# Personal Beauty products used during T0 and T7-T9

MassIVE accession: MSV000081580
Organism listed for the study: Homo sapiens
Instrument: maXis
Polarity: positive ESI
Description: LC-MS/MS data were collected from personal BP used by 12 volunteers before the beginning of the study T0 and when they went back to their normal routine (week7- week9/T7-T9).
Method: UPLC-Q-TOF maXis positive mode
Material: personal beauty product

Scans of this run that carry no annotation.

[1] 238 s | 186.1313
Mass | INTENSITY
--- | ---
99.0599 | 33
119.0547 | 22
127.0921 | 52
143.9609 | 17
145.1036 | 73
145.9475 | 8
146.0099 | 38
162.0089 | 29
163.0227 | 21
163.1154 | 100
163.1445 | 26
164.1169 | 25
165.1158 | 21
168.1388 | 16
179.9792 | 16
181.1294 | 27
181.1894 | 19
186.1345 | 72

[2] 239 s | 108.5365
Mass | INTENSITY
--- | ---
96.0109 | 50
97.5128 | 40
98.0140 | 47
98.5117 | 100

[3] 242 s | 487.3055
Mass | INTENSITY
--- | ---
80.9466 | 29
82.9406 | 30
140.0638 | 29
193.0552 | 37
196.0986 | 34
197.0980 | 28
214.1120 | 94
224.1622 | 31
232.1225 | 37
238.1121 | 30
240.1257 | 39
250.1258 | 50
258.1435 | 43
259.1411 | 32
276.1514 | 48
277.1441 | 33
284.1479 | 34
286.0478 | 34
286.1386 | 30
287.1582 | 30
304.1427 | 100
305.1388 | 48
316.8010 | 37
322.1616 | 27
322.1744 | 34
415.3177 | 34
416.3068 | 31
440.3017 | 32
441.2973 | 59
442.3011 | 47
458.3145 | 43
466.1558 | 32
468.4420 | 31
476.3535 | 32
485.2460 | 27
487.2992 | 78

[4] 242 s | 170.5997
Mass | INTENSITY
--- | ---
97.9884 | 29
127.0343 | 88
129.1177 | 40
130.9676 | 66
148.0106 | 64
150.0808 | 80
153.0939 | 43
158.0430 | 75
159.0919 | 100
168.0975 | 92

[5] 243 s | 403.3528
Mass | INTENSITY
--- | ---
127.1106 | 15
144.0659 | 7
171.0385 | 8
179.9846 | 10
184.1705 | 14
198.2081 | 11
200.0850 | 9
201.0591 | 11
202.1794 | 100
203.1836 | 24
214.1043 | 8
224.1565 | 9
235.0850 | 6
239.0059 | 12
263.0991 | 10
274.8820 | 12
275.1424 | 10
276.1557 | 4
285.0905 | 9
303.1897 | 13
321.0866 | 12
336.9921 | 9
344.7513 | 9
345.7486 | 4
356.1427 | 6
358.6759 | 6
370.1861 | 8
374.1479 | 12
379.1830 | 8
380.1746 | 8
381.1249 | 8
385.2812 | 12

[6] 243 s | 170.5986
Mass | INTENSITY
--- | ---
97.9885 | 34
113.9693 | 56
127.1106 | 51
130.9950 | 31
148.0615 | 28
148.9775 | 36
150.0857 | 56
158.0706 | 100
158.9717 | 20

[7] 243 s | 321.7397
Mass | INTENSITY
--- | ---
189.0412 | 43
198.2193 | 75
221.1574 | 59
229.1908 | 40
230.1579 | 39
231.1633 | 51
257.1346 | 48
275.1556 | 100
277.0352 | 32
286.1254 | 41
298.1568 | 32
303.2312 | 30
312.8682 | 16
320.2043 | 34
321.7388 | 28

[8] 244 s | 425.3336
Mass | INTENSITY
--- | ---
82.0181 | 11
133.0807 | 13
161.1322 | 15
197.9899 | 25
199.0627 | 27
201.0112 | 33
219.0104 | 13
220.0561 | 16
222.8340 | 24
223.0922 | 24
224.1624 | 100
224.2369 | 9
225.1660 | 20
225.7816 | 13
244.0978 | 14
251.1867 | 31
275.1517 | 25
286.1355 | 18
291.0154 | 27
313.0230 | 5
313.2235 | 19
327.8331 | 19
331.2109 | 32
341.2301 | 17
359.0149 | 9
364.9417 | 21
369.2038 | 29
384.1582 | 16
409.1144 | 23

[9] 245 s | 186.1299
Mass | INTENSITY
--- | ---
121.0653 | 6
125.9812 | 16
127.0902 | 14
127.1151 | 19
127.1321 | 12
139.0774 | 17
143.0916 | 14
143.9991 | 14
145.1047 | 16
146.1205 | 14
163.1147 | 100
163.1750 | 12
164.1135 | 20
167.1067 | 15
169.0216 | 12
169.0888 | 18
181.1248 | 31
181.2001 | 6

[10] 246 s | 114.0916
Mass | INTENSITY
--- | ---
87.0996 | 7
114.0922 | 100

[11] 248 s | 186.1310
Mass | INTENSITY
--- | ---
75.0243 | 17
95.9408 | 24
97.0520 | 21
99.0620 | 16
100.0648 | 16
103.0568 | 15
127.0915 | 18
127.1218 | 2
128.0942 | 9
128.1212 | 13
129.0658 | 9
134.9632 | 13
143.9992 | 16
145.1015 | 29
147.0785 | 15
151.0640 | 15
161.9689 | 14
162.0014 | 14
163.1156 | 95
163.9964 | 15
164.1164 | 40
165.1108 | 11
165.8115 | 4
168.1492 | 10
181.1246 | 74
182.1299 | 13
183.1240 | 12
186.1294 | 100

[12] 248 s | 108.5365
Mass | INTENSITY
--- | ---
87.0069 | 23
87.2909 | 9
89.5077 | 25
92.7452 | 13
97.5140 | 27
98.5114 | 100

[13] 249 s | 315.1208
Mass | INTENSITY
--- | ---
83.0837 | 50
149.0632 | 100
152.9981 | 38
179.0124 | 52
181.9877 | 69
195.0441 | 52
212.1973 | 77
212.8958 | 20
213.2034 | 64
214.9691 | 19
255.0961 | 46
256.9569 | 50
257.1354 | 32
274.9214 | 12
280.2274 | 43
288.1533 | 41
291.9894 | 51
292.1593 | 52
297.1895 | 20
297.2512 | 44
305.0305 | 6
313.1776 | 46

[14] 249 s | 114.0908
Mass | INTENSITY
--- | ---
87.0440 | 51
94.5014 | 37
114.0928 | 100

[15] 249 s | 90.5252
Mass | INTENSITY
--- | ---
79.0194 | 100
88.0223 | 64

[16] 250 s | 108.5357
Mass | INTENSITY
--- | ---
77.9977 | 63
87.0013 | 65
97.0324 | 100

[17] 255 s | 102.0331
Mass | INTENSITY
--- | ---
78.9099 | 34
78.9787 | 16
79.0152 | 99
79.0371 | 12
79.0919 | 40
84.9588 | 25
88.0240 | 100
97.0259 | 77

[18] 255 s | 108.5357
Mass | INTENSITY
--- | ---
78.0012 | 27
87.0013 | 76
88.9949 | 79
96.0129 | 94
97.0226 | 100
98.8938 | 23
98.9175 | 11
104.8955 | 27

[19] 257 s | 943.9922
Mass | INTENSITY
--- | ---
277.8993 | 15
334.8203 | 22
372.8336 | 19
416.8790 | 17
423.1206 | 17
453.9650 | 22
454.9440 | 12
490.9822 | 6
520.1323 | 13
543.7256 | 13
554.0934 | 17
583.2324 | 15
598.0211 | 18
607.2497 | 18
609.1373 | 20
637.4959 | 20
658.2622 | 8
658.3387 | 6
684.1421 | 11
725.0612 | 14
743.8314 | 6
825.2581 | 11
829.0889 | 20
867.6567 | 20
912.5220 | 8
914.4688 | 12
931.4824 | 15
943.9877 | 100

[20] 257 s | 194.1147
Mass | INTENSITY
--- | ---
97.9884 | 90
135.1018 | 98
152.9660 | 97
163.0582 | 100
170.1140 | 81
171.9391 | 91

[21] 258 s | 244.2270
Mass | INTENSITY
--- | ---
82.0306 | 13
104.0700 | 22
146.9435 | 14
183.1750 | 13
184.1746 | 4
186.0843 | 15
189.0876 | 24
197.0119 | 17
205.1274 | 12
215.0244 | 15
227.0340 | 15
227.1367 | 10
240.0673 | 16
244.2257 | 100

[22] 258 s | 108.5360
Mass | INTENSITY
--- | ---
87.0013 | 97
90.9485 | 59
96.0057 | 100

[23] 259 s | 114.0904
Mass | INTENSITY
--- | ---
82.5390 | 7
114.0919 | 100

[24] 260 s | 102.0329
Mass | INTENSITY
--- | ---
79.0166 | 100
84.9585 | 58
88.0230 | 26
100.0328 | 32

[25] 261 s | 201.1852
Mass | INTENSITY
--- | ---
76.0731 | 19
84.9607 | 37
89.0605 | 64
95.0884 | 59
106.9764 | 36
109.1027 | 52
118.9527 | 48
125.1035 | 46
141.9618 | 43
159.1346 | 41
159.9718 | 52
160.9883 | 40
170.1037 | 54
176.9701 | 57
177.9791 | 34
185.1526 | 53
187.9629 | 15
195.0884 | 36
195.9891 | 36
201.1872 | 100

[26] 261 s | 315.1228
Mass | INTENSITY
--- | ---
103.0508 | 77
109.0653 | 80
149.0646 | 79
149.1301 | 74
150.0663 | 61
160.9984 | 67
165.1644 | 100
195.0662 | 27
211.0636 | 82
219.0073 | 94
219.1367 | 98
234.0192 | 71
257.1385 | 61
258.1117 | 71
258.1724 | 29
258.1948 | 47
259.9611 | 59
285.1709 | 85
291.0661 | 71
292.0946 | 92
293.1761 | 82
298.2802 | 53
313.2585 | 88

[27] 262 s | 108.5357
Mass | INTENSITY
--- | ---
87.0013 | 73
96.0050 | 100
99.0223 | 43
104.8628 | 10

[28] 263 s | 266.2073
Mass | INTENSITY
--- | ---
122.1087 | 50
156.0772 | 67
180.0031 | 41
204.9650 | 21
207.1252 | 24
224.1566 | 45
227.0317 | 38
231.7832 | 12
238.0324 | 38
243.0085 | 31
244.1472 | 46
246.2048 | 6
247.1259 | 32
248.1269 | 49
266.2053 | 100

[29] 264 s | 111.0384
Mass | INTENSITY
--- | ---
79.0149 | 50
87.0050 | 47
96.0070 | 57
97.0304 | 40
98.0179 | 48
99.0127 | 100
100.0040 | 28
100.0318 | 52
101.1004 | 12
103.1093 | 23

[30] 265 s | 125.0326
Mass | INTENSITY
--- | ---
124.0850 | 50
125.0296 | 100
125.0713 | 40
